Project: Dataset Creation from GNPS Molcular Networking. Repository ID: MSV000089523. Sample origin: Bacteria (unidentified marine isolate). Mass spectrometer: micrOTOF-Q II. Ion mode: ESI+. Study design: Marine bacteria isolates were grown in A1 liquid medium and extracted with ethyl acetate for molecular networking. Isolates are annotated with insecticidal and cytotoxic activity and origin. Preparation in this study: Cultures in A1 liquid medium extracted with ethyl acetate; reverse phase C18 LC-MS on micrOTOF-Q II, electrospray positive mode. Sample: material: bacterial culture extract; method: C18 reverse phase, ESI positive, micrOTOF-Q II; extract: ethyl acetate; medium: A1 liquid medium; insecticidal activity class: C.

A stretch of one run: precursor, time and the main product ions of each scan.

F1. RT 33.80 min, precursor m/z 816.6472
Ion m/z:
816.653, 397.744, 292.772, 158.121, 161.118, 536.414, 627.523, 573.449, 553.359, 585.493, 313.335, 558.409, 801.604, 482.823, 371.369, 523.420, 130.157, 621.613, 733.548, 367.252, 442.333, 449.155
I(rel):
100, 37, 30, 29, 29, 26, 26, 25, 22, 22, 22, 22, 22, 21, 20, 20, 20, 20, 20, 19, 18, 18

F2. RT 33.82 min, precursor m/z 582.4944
Ion m/z:
582.494, 301.273, 359.314, 302.277, 360.312, 319.283, 97.095, 111.120, 317.271, 566.483, 417.351, 133.083, 329.305, 301.131, 579.703, 258.254, 257.256, 130.071, 418.357, 232.948, 167.180, 377.312
I(rel):
100, 60, 20, 9, 5, 3, 3, 2, 2, 2, 2, 2, 1, 1, 1, 1, 1, 1, 1, 1, 1, 1

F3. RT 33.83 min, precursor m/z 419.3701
Ion m/z:
297.234, 302.084, 365.305, 347.285, 123.118, 95.079, 263.086, 416.385, 295.205, 297.333, 405.378, 296.221, 280.223, 277.206, 105.075, 313.228, 297.779, 383.269, 320.707, 401.367, 368.845
I(rel):
100, 56, 55, 49, 44, 43, 43, 43, 40, 40, 38, 33, 32, 28, 27, 27, 24, 20, 15, 15, 6

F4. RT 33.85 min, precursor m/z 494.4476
Ion m/z:
130.038, 283.178, 343.318, 285.283, 333.311, 450.324, 492.438, 341.211, 395.157, 284.212, 113.014, 479.417, 344.328, 434.151, 297.253, 470.201, 133.084, 430.367, 478.824, 299.340, 409.316, 457.449
I(rel):
100, 48, 46, 18, 16, 16, 16, 16, 14, 14, 14, 13, 13, 12, 12, 11, 11, 11, 11, 11, 10, 10

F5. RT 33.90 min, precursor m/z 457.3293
Ion m/z:
457.331, 455.369, 455.542, 315.158, 102.123, 287.755, 358.298, 455.086, 254.138, 290.240, 454.916, 291.192, 405.308, 305.952, 342.916, 441.307, 423.331, 272.238, 454.551, 311.306, 371.144, 454.796
I(rel):
100, 28, 2, 2, 1, 1, 1, 1, 1, 1, 1, 1, 1, 1, 1, 1, 1, 1, 1, 1, 1, 1

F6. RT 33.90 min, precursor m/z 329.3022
Ion m/z:
105.066, 327.366, 93.060, 98.099, 103.056, 106.077, 153.097, 286.349, 223.887
I(rel):
100, 52, 28, 27, 25, 23, 22, 20, 4

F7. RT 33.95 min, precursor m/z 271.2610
Ion m/z:
160.826, 160.911
I(rel):
100, 46

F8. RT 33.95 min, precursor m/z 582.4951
Ion m/z:
582.495, 301.275, 359.315, 302.278, 360.326, 417.362, 319.278, 111.117, 117.097, 435.363, 418.370, 580.395, 257.241, 317.262, 299.290, 303.280, 320.282, 169.196, 373.333, 565.458, 315.281, 301.085
I(rel):
100, 65, 19, 14, 3, 2, 2, 2, 1, 1, 1, 1, 1, 1, 1, 1, 1, 1, 1, 1, 1, 1

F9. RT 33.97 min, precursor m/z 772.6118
Ion m/z:
772.623, 97.092, 117.090, 121.101, 101.053, 99.072, 301.353, 561.441, 690.513, 387.233, 327.196, 737.483, 574.381, 518.366, 649.512, 757.577, 433.273, 371.272, 592.372, 664.402, 345.304, 451.364
I(rel):
100, 12, 11, 8, 6, 6, 5, 5, 5, 5, 5, 5, 4, 4, 4, 4, 4, 4, 4, 4, 4, 4

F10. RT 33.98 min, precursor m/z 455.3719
Ion m/z:
455.372, 453.365, 437.385, 408.423, 109.100, 102.118, 295.225, 335.092, 392.424, 438.328, 270.237, 282.692, 325.240, 411.313, 430.746, 451.776, 453.077, 296.221, 302.905, 291.281, 300.114, 315.287
I(rel):
100, 7, 2, 2, 1, 1, 1, 1, 1, 1, 1, 1, 1, 1, 1, 1, 1, 1, 1, 1, 1, 1

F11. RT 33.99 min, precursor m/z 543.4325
Ion m/z:
541.388, 327.214, 70.998, 322.056, 408.240, 271.181, 525.427, 540.324, 101.054, 345.257, 495.818, 292.067, 360.290, 268.135, 310.062, 460.132, 409.326, 426.116, 506.352, 541.257, 448.162, 270.013
I(rel):
100, 61, 32, 32, 32, 31, 29, 29, 28, 28, 27, 26, 26, 25, 25, 25, 24, 24, 24, 24, 23, 22

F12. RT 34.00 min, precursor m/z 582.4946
Ion m/z:
582.494, 301.272, 359.316, 302.277, 360.311, 117.088, 319.287, 417.358, 257.247, 97.102, 133.082, 315.286, 131.111, 377.337, 271.271, 361.324, 111.144, 213.209, 327.193, 130.095, 435.355, 120.100
I(rel):
100, 52, 15, 11, 5, 5, 5, 2, 2, 1, 1, 1, 1, 1, 1, 1, 1, 1, 1, 1, 1, 1

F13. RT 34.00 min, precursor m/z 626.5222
Ion m/z:
626.520, 285.278, 329.301, 519.428, 270.032, 286.287, 624.473, 131.101, 115.074, 609.483, 330.311, 373.329, 299.247, 479.377, 611.486, 323.208, 549.832, 581.640, 327.197, 141.188, 623.469, 560.061
I(rel):
100, 11, 6, 2, 2, 2, 2, 2, 2, 1, 1, 1, 1, 1, 1, 1, 1, 1, 1, 1, 1, 1

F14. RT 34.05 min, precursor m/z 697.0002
Ion m/z:
117.091, 389.248, 695.463, 694.484, 677.446, 679.465, 115.068, 291.211, 621.427, 311.282, 309.276, 407.303, 447.286, 562.396, 312.293, 371.272, 561.342, 549.379, 311.720, 273.183, 290.149, 262.189
I(rel):
100, 100, 70, 70, 59, 59, 57, 56, 48, 46, 41, 41, 41, 40, 39, 39, 39, 38, 37, 37, 35, 35

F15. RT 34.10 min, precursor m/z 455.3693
Ion m/z:
455.369, 453.352, 93.070, 282.084, 371.278, 113.008, 281.296, 452.837, 321.829, 372.149, 232.853, 453.521, 286.048, 368.436, 319.952, 370.968
I(rel):
100, 22, 1, 1, 1, 1, 1, 1, 1, 1, 1, 1, 1, 1, 1, 1

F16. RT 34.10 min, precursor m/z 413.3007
Ion m/z:
411.348, 107.077, 395.350, 207.801, 105.067, 109.062, 222.010, 402.129, 279.252, 372.198, 373.352, 411.002, 106.102
I(rel):
100, 48, 36, 33, 32, 29, 28, 23, 22, 20, 15, 13, 8

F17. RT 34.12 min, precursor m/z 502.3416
Ion m/z:
500.397, 499.399, 502.341, 446.282, 390.218, 278.099, 102.128, 130.161, 334.148, 391.226, 263.082, 447.320, 121.097, 487.335, 109.071, 376.308, 485.362, 345.176, 437.686, 451.284, 333.107, 432.252
I(rel):
100, 75, 64, 58, 41, 30, 20, 16, 11, 11, 9, 7, 6, 5, 5, 5, 5, 5, 5, 5, 4, 4

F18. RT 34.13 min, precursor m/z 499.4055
Ion m/z:
446.286, 390.222, 278.094, 497.384, 102.122, 334.152, 483.203, 101.064, 460.113, 130.034, 371.152, 418.009, 238.919, 386.458, 467.383, 270.226, 483.384, 283.268, 437.705, 420.451, 144.099, 327.191
I(rel):
100, 58, 49, 40, 39, 33, 31, 26, 18, 17, 17, 16, 16, 16, 15, 15, 15, 14, 14, 13, 13, 13

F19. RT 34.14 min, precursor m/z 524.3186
Ion m/z:
522.597, 524.326, 327.195, 272.261, 507.379, 100.071, 102.139, 130.029, 441.327, 311.297, 133.077, 314.288, 509.450, 420.223, 522.299, 270.288, 397.288, 477.249, 521.940, 519.849, 268.307, 449.258
I(rel):
100, 64, 17, 8, 8, 8, 8, 6, 6, 6, 6, 5, 5, 5, 5, 5, 4, 3, 3, 3, 3, 3

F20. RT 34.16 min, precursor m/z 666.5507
Ion m/z:
145.125, 502.322, 608.401, 664.439, 650.514, 290.242, 649.521, 421.309, 653.501, 391.202, 618.631, 130.156, 288.200, 361.285, 130.035, 485.375, 101.066, 499.382, 367.248, 505.319, 663.467, 361.138
I(rel):
100, 67, 66, 63, 60, 59, 55, 54, 52, 49, 41, 40, 40, 40, 39, 39, 38, 38, 35, 35, 35, 34

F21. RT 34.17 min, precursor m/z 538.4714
Ion m/z:
315.286, 538.470, 536.600, 373.332, 282.279, 271.155, 131.118, 523.415, 327.200, 133.087, 257.264, 521.459, 281.303, 507.512, 122.106, 397.289, 107.083, 300.186, 333.309, 375.337, 531.257, 536.383
I(rel):
100, 90, 29, 13, 11, 7, 7, 7, 7, 7, 7, 7, 6, 6, 6, 5, 5, 5, 5, 5, 5, 5

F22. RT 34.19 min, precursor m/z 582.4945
Ion m/z:
582.493, 329.306, 285.278, 330.300, 435.363, 475.388, 301.278, 286.280, 279.180, 117.095, 302.279, 130.043, 417.356, 493.410, 391.343, 436.372, 118.093, 418.355, 567.424, 114.139, 331.304, 303.289
I(rel):
100, 22, 12, 5, 3, 3, 3, 3, 2, 2, 2, 2, 2, 1, 1, 1, 1, 1, 1, 1, 1, 1

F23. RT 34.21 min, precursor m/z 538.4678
Ion m/z:
538.470, 315.287, 536.609, 316.295, 373.325, 257.248, 327.202, 374.341, 333.297, 299.310, 113.137, 97.099, 131.105, 449.367, 397.317, 315.176, 107.063, 258.267, 523.456, 318.316, 460.120, 111.120
I(rel):
100, 70, 14, 13, 8, 7, 5, 5, 4, 3, 3, 3, 2, 2, 2, 2, 2, 2, 2, 2, 2, 2

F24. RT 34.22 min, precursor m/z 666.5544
Ion m/z:
145.128, 664.461, 666.564, 361.287, 289.254, 650.547, 290.231, 439.191, 649.516, 130.043, 95.086, 465.309, 109.096, 359.424, 341.253, 451.541, 621.449, 627.497, 397.331, 498.338, 629.505, 608.405
I(rel):
100, 84, 61, 44, 36, 31, 29, 29, 28, 27, 26, 25, 24, 24, 23, 23, 22, 22, 21, 21, 21, 20

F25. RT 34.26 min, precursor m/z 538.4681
Ion m/z:
538.466, 315.289, 316.291, 131.106, 373.324, 257.250, 521.438, 536.608, 374.327, 111.110, 327.208, 97.100, 317.302, 375.325, 292.047, 147.099, 275.253, 522.443, 391.351, 258.273, 431.369, 285.265
I(rel):
100, 97, 29, 10, 7, 5, 3, 3, 2, 2, 2, 2, 2, 2, 2, 1, 1, 1, 1, 1, 1, 1

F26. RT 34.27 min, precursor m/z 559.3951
Ion m/z:
559.395, 557.443, 130.155, 539.401, 312.088, 418.037, 105.059, 91.052, 369.201, 540.392, 273.228, 383.334, 442.429, 410.347, 117.069, 314.222, 380.086, 308.043, 121.103, 533.291, 556.016, 102.119
I(rel):
100, 4, 3, 3, 2, 2, 2, 2, 2, 1, 1, 1, 1, 1, 1, 1, 1, 1, 1, 1, 1, 1

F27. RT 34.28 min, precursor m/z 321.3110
Ion m/z:
105.062, 118.108, 106.068, 111.132, 303.053, 91.044, 117.102, 269.339
I(rel):
100, 57, 45, 43, 38, 35, 20, 10

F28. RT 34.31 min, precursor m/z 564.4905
Ion m/z:
561.404, 130.154, 315.284, 562.509, 298.330, 340.267, 270.032, 282.289, 526.408, 283.192, 363.311, 296.292, 131.112, 308.295, 507.408, 532.379, 192.157, 309.307, 285.270, 358.300, 470.663, 524.323
I(rel):
100, 42, 33, 33, 31, 29, 28, 25, 24, 24, 23, 23, 22, 22, 22, 22, 21, 21, 19, 18, 18, 18

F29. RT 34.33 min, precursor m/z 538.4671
Ion m/z:
538.468, 315.287, 285.278, 316.293, 131.105, 329.305, 373.331, 257.247, 431.370, 275.257, 286.284, 521.445, 391.343, 147.108, 117.084, 97.099, 374.334, 536.596, 132.107, 111.110, 330.307, 327.197
I(rel):
100, 62, 28, 13, 9, 8, 7, 7, 3, 3, 3, 2, 2, 2, 2, 2, 2, 2, 2, 2, 2, 1

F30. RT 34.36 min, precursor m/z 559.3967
Ion m/z:
559.394, 557.434, 371.244, 298.336, 541.424, 523.451, 316.895, 557.682, 302.304, 383.129, 414.210, 517.910, 447.302, 181.937, 460.837, 261.133, 421.369, 463.803, 314.847, 415.335, 299.147, 331.306
I(rel):
100, 4, 2, 1, 1, 1, 1, 1, 1, 1, 1, 1, 1, 1, 1, 1, 1, 1, 1, 1, 1, 1
